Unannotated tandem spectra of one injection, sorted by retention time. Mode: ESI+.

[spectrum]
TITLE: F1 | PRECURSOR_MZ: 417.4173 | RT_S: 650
Ion m/z | RA
---: | ---:
164.1295 | 0.087
165.1417 | 0.056
179.1517 | 0.496
180.1535 | 0.078
207.1747 | 0.053
208.1806 | 0.067
213.0012 | 0.069
259.0532 | 0.061
304.2776 | 0.056
348.3121 | 0.052
361.3582 | 0.090
362.3352 | 0.063
388.3635 | 0.051
402.3959 | 0.081
414.4200 | 0.051
417.4124 | 1.000

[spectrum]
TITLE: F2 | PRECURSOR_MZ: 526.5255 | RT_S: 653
Ion m/z | RA
---: | ---:
210.1830 | 0.182
254.9879 | 0.227
268.2909 | 0.479
269.3035 | 0.443
272.1367 | 0.177
294.9343 | 0.180
296.3245 | 0.513
297.3270 | 0.393
305.1976 | 0.190
314.2821 | 0.180
524.4666 | 0.336
524.5735 | 1.000

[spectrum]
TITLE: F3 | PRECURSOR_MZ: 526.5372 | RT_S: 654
Ion m/z | RA
---: | ---:
121.0652 | 0.047
134.9986 | 0.074
268.3002 | 0.178
269.2907 | 0.078
296.3285 | 0.256
297.3308 | 0.105
506.5666 | 0.057
524.4491 | 0.074
524.5201 | 0.126
524.5811 | 0.428
526.5300 | 1.000

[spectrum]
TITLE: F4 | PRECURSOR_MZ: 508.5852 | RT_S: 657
Ion m/z | RA
---: | ---:
134.9806 | 0.048
176.0651 | 0.056
236.9331 | 0.051
305.9780 | 0.048
506.3401 | 0.052
508.5787 | 1.000

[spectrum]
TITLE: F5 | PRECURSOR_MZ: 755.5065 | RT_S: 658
Ion m/z | RA
---: | ---:
158.9599 | 0.164
184.0666 | 0.096
226.9536 | 0.090
281.0062 | 0.093
301.2059 | 0.077
406.3281 | 0.060
489.2445 | 0.065
503.3668 | 0.057
570.4623 | 0.053
619.3867 | 0.058
619.5300 | 1.000
620.4058 | 0.075
620.5290 | 0.336
621.5352 | 0.130
686.5970 | 0.077
687.6174 | 0.051
688.5766 | 0.102
688.6234 | 0.163
688.6827 | 0.055
752.5314 | 0.093
753.5480 | 0.053
753.6282 | 0.111

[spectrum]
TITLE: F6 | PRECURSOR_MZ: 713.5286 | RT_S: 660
Ion m/z | RA
---: | ---:
158.9601 | 0.039
226.9317 | 0.036
327.2228 | 0.033
329.2436 | 0.031
645.5418 | 1.000
646.4084 | 0.031
646.4373 | 0.044
646.5360 | 0.366
647.5448 | 0.146
711.5458 | 0.032
711.5744 | 0.035

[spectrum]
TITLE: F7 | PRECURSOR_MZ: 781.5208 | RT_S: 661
Ion m/z | RA
---: | ---:
135.0041 | 0.031
146.9823 | 0.110
158.9619 | 0.080
184.0654 | 0.032
216.8774 | 0.033
216.9275 | 0.035
226.9379 | 0.074
285.0486 | 0.032
460.9530 | 0.036
577.5326 | 0.045
645.3376 | 0.049
645.4128 | 0.089
645.5411 | 1.000
646.4745 | 0.092
646.5416 | 0.421
647.4844 | 0.078
647.5658 | 0.072
648.4698 | 0.044
648.5472 | 0.034
713.5245 | 0.032

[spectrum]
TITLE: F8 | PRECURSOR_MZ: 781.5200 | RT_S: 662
Ion m/z | RA
---: | ---:
146.9839 | 0.054
158.9517 | 0.031
184.0798 | 0.127
226.9542 | 0.111
645.3963 | 0.072
645.5413 | 1.000
646.3635 | 0.036
646.5499 | 0.532
647.5515 | 0.136
648.5175 | 0.062
715.5336 | 0.032
725.4922 | 0.045
778.5579 | 0.044
779.5878 | 0.032

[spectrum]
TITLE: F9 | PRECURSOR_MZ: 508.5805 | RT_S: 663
Ion m/z | RA
---: | ---:
184.9694 | 0.039
508.5789 | 1.000

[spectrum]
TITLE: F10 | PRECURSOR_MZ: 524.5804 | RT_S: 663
Ion m/z | RA
---: | ---:
154.1612 | 0.075
254.2878 | 0.155
264.1871 | 0.079
268.2944 | 0.437
269.3010 | 0.094
270.3160 | 0.104
282.3076 | 0.100
296.3267 | 0.520
297.3266 | 0.229
298.3080 | 0.127
298.3547 | 0.103
317.2907 | 0.076
506.5658 | 0.108
522.5117 | 0.158
522.5966 | 0.863
524.5782 | 1.000

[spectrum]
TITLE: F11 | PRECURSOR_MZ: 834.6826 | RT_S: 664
Ion m/z | RA
---: | ---:
122.9711 | 0.042
146.9797 | 0.048
158.9683 | 0.055
181.0307 | 0.040
184.0755 | 0.084
218.9137 | 0.039
226.9167 | 0.107
226.9508 | 0.406
227.9606 | 0.048
246.0169 | 0.048
253.1110 | 0.038
294.9437 | 0.093
362.9273 | 0.133
430.9238 | 0.049
630.5766 | 0.037
740.4899 | 0.040
775.4705 | 0.044
778.6356 | 0.039
834.6774 | 1.000

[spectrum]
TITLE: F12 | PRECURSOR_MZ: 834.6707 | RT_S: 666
Ion m/z | RA
---: | ---:
134.9946 | 0.070
158.9644 | 0.253
184.0739 | 0.085
186.1364 | 0.050
226.8771 | 0.058
226.9108 | 0.059
226.9478 | 0.693
246.0068 | 0.073
326.9565 | 0.047
362.9298 | 0.112
430.9081 | 0.099
615.5039 | 0.088
630.5576 | 0.086
766.5986 | 0.076
778.5983 | 0.057
831.5773 | 0.050
831.7056 | 0.045
834.6733 | 1.000

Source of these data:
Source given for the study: animalia
MS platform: maXis
Preparation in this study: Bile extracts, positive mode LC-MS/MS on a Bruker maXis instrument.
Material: bile
Method: positive mode LC-MS/MS, maXis
Title: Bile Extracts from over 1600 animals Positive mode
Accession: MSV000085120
